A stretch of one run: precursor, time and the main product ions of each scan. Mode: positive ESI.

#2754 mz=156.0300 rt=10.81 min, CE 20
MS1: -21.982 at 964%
110.0746 100

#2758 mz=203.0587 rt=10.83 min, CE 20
76.0420 27
84.0475 100
85.0314 59
119.0230 21
130.0549 28
142.0534 17

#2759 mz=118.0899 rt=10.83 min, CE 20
118.0905 100

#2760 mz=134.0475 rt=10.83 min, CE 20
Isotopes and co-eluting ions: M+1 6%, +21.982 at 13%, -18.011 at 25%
70.0322 13
74.0267 100
88.0427 49

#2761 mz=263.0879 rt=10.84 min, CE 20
101.0122 54
119.0225 53
203.0586 100

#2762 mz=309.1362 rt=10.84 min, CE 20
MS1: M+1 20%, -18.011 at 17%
81.0363 21
84.0467 18
97.0317 52
130.0536 79
208.0654 30
225.0930 46
273.1139 100
274.1175 18
291.1241 62
309.1358 41

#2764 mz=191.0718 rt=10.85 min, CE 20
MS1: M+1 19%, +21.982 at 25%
70.0311 100
74.0263 63
76.0421 64

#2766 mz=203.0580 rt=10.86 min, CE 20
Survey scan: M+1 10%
76.0430 15
84.0476 100
85.0314 49
101.0110 15
130.0538 23
187.0758 15

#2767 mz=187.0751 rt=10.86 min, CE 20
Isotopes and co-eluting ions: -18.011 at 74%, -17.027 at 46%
84.0471 100

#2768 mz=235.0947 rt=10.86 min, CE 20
84.0477 77
106.0536 100

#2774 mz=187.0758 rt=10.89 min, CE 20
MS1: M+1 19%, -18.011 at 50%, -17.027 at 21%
127.0896 100

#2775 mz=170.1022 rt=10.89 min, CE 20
83.0636 17
96.0724 14
97.0797 10
109.0797 18
124.0910 100
125.0751 5
125.0930 11

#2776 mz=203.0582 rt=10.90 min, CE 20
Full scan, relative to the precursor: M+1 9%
76.0422 24
84.0474 100
85.0317 65
102.0585 23

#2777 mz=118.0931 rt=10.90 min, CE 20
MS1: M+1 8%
118.0900 100

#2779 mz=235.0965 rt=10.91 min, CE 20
84.0469 95
106.0533 100

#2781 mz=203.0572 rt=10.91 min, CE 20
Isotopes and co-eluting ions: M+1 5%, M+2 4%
76.0422 22
84.0475 100
85.0317 53
101.0120 24
102.0576 16
137.0340 19
187.0773 18

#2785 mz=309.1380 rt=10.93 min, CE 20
84.0472 25
97.0313 64
130.0537 100
192.0715 16
208.0654 52
225.0918 52
238.0762 15
273.1125 93
274.1155 23
291.1241 79
309.1340 43

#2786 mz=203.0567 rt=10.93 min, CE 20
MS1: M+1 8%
84.0474 100
85.0316 82
101.0124 37
119.0229 32

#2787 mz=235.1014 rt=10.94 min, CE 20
84.0470 58
106.0536 100

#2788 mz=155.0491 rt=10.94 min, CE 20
110.0754 100

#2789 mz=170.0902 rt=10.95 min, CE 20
83.0632 14
96.0719 17
97.0791 11
109.0797 18
124.0910 100
125.0949 8

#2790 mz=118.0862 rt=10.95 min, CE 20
118.0898 100

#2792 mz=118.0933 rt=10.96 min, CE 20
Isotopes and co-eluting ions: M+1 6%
118.0898 100

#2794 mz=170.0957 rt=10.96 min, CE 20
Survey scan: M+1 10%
83.0630 20
96.0715 20
97.0793 11
109.0793 22
124.0905 100
125.0940 11
170.0969 18

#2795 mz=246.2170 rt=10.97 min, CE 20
88.0790 100
119.0238 84
228.2008 67

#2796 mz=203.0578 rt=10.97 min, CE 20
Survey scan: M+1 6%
84.0478 64
85.0317 100
101.0115 44
119.0219 61

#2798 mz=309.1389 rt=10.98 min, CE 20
81.0368 24
84.0474 29
97.0320 67
130.0546 96
208.0650 40
225.0911 38
273.1136 100
291.1255 76
309.1345 42

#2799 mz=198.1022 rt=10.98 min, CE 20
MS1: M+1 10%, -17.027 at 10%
98.9786 100
101.0105 63

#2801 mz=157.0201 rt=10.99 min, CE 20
98.9785 100
110.0744 39

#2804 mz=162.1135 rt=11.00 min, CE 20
103.0419 64
162.1163 100

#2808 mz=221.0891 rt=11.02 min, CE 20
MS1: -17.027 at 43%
98.9786 100
106.0538 80

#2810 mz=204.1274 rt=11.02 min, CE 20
85.0312 100
119.0226 46
137.0348 27

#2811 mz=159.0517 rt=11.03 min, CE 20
98.9786 100

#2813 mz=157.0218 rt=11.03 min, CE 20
98.9786 100
116.9899 38

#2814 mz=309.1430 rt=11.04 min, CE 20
81.0361 24
84.0468 25
97.0317 49
101.0742 15
130.0537 100
142.0553 22
147.0808 15
208.0653 44
225.0910 44
273.1135 89
291.1255 73

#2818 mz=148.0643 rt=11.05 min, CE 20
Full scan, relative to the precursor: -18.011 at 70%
84.0476 100
130.0532 26

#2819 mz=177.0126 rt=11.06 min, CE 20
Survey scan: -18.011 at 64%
118.0902 100

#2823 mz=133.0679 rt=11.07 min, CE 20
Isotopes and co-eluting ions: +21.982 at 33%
74.0267 100
88.0425 85

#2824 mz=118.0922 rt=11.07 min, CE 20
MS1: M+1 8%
118.0897 100

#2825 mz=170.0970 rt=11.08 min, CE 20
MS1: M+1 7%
81.0475 6
83.0633 18
96.0710 17
97.0798 5
109.0792 10
124.0905 100
125.0930 5
170.0966 11

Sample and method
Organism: Homo sapiens
Instrument: Bruker Impact II QqTOF
Run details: material: serum; clinical group: decompensated NAFLD-related cirrhosis; method: HILIC; SeQuant ZIC-pHILIC Column; Bruker Impact II QqTOF; chromatography: HILIC; SeQuant ZIC-pHILIC Column
Title: Cirrhosis-related metabolomics study
